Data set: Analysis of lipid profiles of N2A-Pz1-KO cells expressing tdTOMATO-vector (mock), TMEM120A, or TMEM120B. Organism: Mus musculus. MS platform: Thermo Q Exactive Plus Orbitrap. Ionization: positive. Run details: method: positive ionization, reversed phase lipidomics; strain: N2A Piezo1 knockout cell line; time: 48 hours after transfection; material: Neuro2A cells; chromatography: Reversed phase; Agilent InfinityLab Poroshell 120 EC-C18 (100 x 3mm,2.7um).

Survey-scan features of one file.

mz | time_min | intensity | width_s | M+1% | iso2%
255.1588 | 6.38 | 7.6e5 | 13 | 17 | -
277.1406 | 6.38 | 2.3e5 | 12 | 21 | -
272.1852 | 6.39 | 5.2e5 | 13 | 17 | -
283.1172 | 6.52 | 6.3e5 | 13 | 18 | -
425.1564 | 6.52 | 5.6e5 | 15 | 23 | -
420.2010 | 6.54 | 3.5e5 | 13 | 24 | -
403.1746 | 6.54 | 2.8e5 | 17 | - | -
262.0732 | 6.57 | 1.7e5 | 13 | - | -
263.0811 | 6.59 | 5.2e5 | 13 | - | -
378.2117 | 6.59 | 1.8e5 | 11 | - | -
425.1354 | 6.60 | 4.4e5 | 11 | 25 | -
385.1640 | 6.60 | 2.1e5 | 14 | 27 | 30
460.2687 | 6.61 | 9.6e5 | 13 | 30 | -
418.2218 | 6.61 | 4.8e5 | 12 | 24 | -
354.9394 | 6.61 | 4.3e5 | 59 | - | -
500.2807 | 6.61 | 2.8e5 | 13 | 31 | -
445.2327 | 6.61 | 2.7e5 | 13 | - | -
446.2531 | 6.61 | 2.3e5 | 13 | 33 | -
790.3784 | 6.63 | 1.8e5 | 8 | 50 | -
219.0537 | 6.64 | 1.3e6 | 49 | - | -
267.1223 | 6.64 | 4.9e5 | 13 | 16 | -
430.2026 | 6.64 | 2.3e5 | 13 | 28 | -
332.9939 | 6.67 | 4.6e5 | 64 | - | -
389.2639 | 6.67 | 3.3e5 | 12 | 23 | -
448.2131 | 6.67 | 1.8e5 | 13 | - | -
245.1144 | 6.68 | 3.0e5 | 13 | 16 | -
205.1220 | 6.68 | 3.0e5 | 13 | - | -
319.1859 | 6.70 | 1.4e6 | 12 | 15 | -
302.1593 | 6.70 | 4.7e5 | 12 | 17 | -
324.1412 | 6.70 | 2.1e5 | 10 | - | -
209.1533 | 6.70 | 2.1e5 | 54 | - | -
272.9364 | 6.71 | 3.5e5 | 50 | - | -
233.0307 | 6.73 | 2.9e5 | 70 | - | -
449.1483 | 6.75 | 2.1e5 | 13 | 22 | -
466.1749 | 6.80 | 5.6e5 | 13 | - | -
253.1795 | 6.81 | 2.6e5 | 10 | - | -
288.9086 | 6.82 | 3.3e5 | 54 | - | -
236.0293 | 6.84 | 3.4e5 | 65 | - | -
348.3102 | 6.85 | 2.8e5 | 12 | 19 | -
498.2820 | 6.88 | 1.3e6 | 17 | 24 | 3
360.9563 | 6.88 | 2.0e5 | 79 | - | -
316.2841 | 6.92 | 2.6e5 | 15 | - | -
227.1637 | 6.92 | 1.7e5 | 5 | - | -
263.0557 | 6.94 | 3.4e5 | 18 | - | -
278.9534 | 6.95 | 1.2e6 | 87 | - | -
223.0633 | 6.96 | 1.2e6 | 13 | 7 | -
311.1848 | 6.96 | 5.5e5 | 13 | 16 | -
456.2350 | 6.96 | 2.3e5 | 13 | - | -
318.2997 | 6.98 | 1.3e6 | 13 | 19 | -
258.2060 | 6.98 | 4.2e5 | 17 | 23 | -
253.1794 | 6.98 | 3.2e5 | 8 | - | -
280.1877 | 6.99 | 2.7e5 | 13 | - | -
350.9665 | 6.99 | 2.2e5 | 63 | - | -
224.0629 | 6.99 | 2.2e5 | 18 | - | -
269.1745 | 7.01 | 9.0e5 | 12 | 22 | -
227.1638 | 7.01 | 3.0e5 | 13 | - | -
209.1532 | 7.01 | 2.6e5 | 4 | - | -
223.1689 | 7.01 | 2.0e5 | 13 | - | -
275.2708 | 7.01 | 1.7e5 | 13 | - | -
317.2841 | 7.02 | 8.9e5 | 13 | 13 | 72
296.2554 | 7.02 | 6.6e5 | 11 | 20 | -
233.0671 | 7.02 | 2.9e5 | 66 | - | -
356.2789 | 7.02 | 2.2e5 | 13 | 24 | -
370.9118 | 7.03 | 4.4e5 | 63 | - | -
420.2011 | 7.03 | 4.1e5 | 12 | 21 | -
361.2910 | 7.03 | 2.4e5 | 12 | - | -
370.2946 | 7.03 | 2.4e5 | 11 | - | -
348.9662 | 7.05 | 7.2e5 | 57 | - | -
286.2008 | 7.05 | 5.8e5 | 16 | 18 | -
235.1300 | 7.05 | 4.9e5 | 13 | 15 | -
394.2430 | 7.05 | 2.0e5 | 60 | - | -
274.2798 | 7.06 | 2.1e5 | 11 | 28 | -
362.2873 | 7.08 | 4.6e5 | 13 | - | -
213.1482 | 7.08 | 3.5e5 | 15 | 18 | -
236.0657 | 7.10 | 3.9e5 | 81 | - | -
331.0017 | 7.15 | 4.7e5 | 53 | - | -
214.2526 | 7.15 | 3.5e5 | 32 | 20 | -
416.1093 | 7.15 | 2.1e5 | 44 | - | -
274.2548 | 7.16 | 5.2e5 | 13 | 19 | -
252.2295 | 7.17 | 2.4e5 | 13 | - | -
209.1533 | 7.20 | 3.2e5 | 10 | - | -
414.1123 | 7.20 | 2.1e5 | 39 | - | -
296.2191 | 7.22 | 1.4e6 | 13 | 17 | -
227.1638 | 7.22 | 5.9e5 | 5 | - | -
270.3151 | 7.22 | 4.7e5 | 13 | 25 | -
211.1689 | 7.23 | 3.2e5 | 25 | 18 | -
256.2267 | 7.24 | 1.9e5 | 36 | - | -
227.1638 | 7.26 | 6.5e5 | 14 | 15 | -
361.3418 | 7.26 | 2.4e5 | 12 | - | -
249.1456 | 7.27 | 2.3e5 | 34 | 17 | -
289.2925 | 7.28 | 1.6e6 | 44 | - | -
338.1073 | 7.30 | 7.1e5 | 52 | 10 | -
239.1274 | 7.30 | 5.2e5 | 68 | - | -
209.1533 | 7.30 | 4.2e5 | 6 | - | -
237.1845 | 7.33 | 2.5e5 | 65 | - | -
358.2220 | 7.33 | 1.8e5 | 50 | - | -
402.2269 | 7.34 | 1.4e6 | 50 | 26 | -
244.2631 | 7.34 | 7.7e5 | 36 | 19 | -
332.2961 | 7.34 | 6.7e5 | 41 | - | -
594.1599 | 7.34 | 2.6e5 | 13 | 33 | -
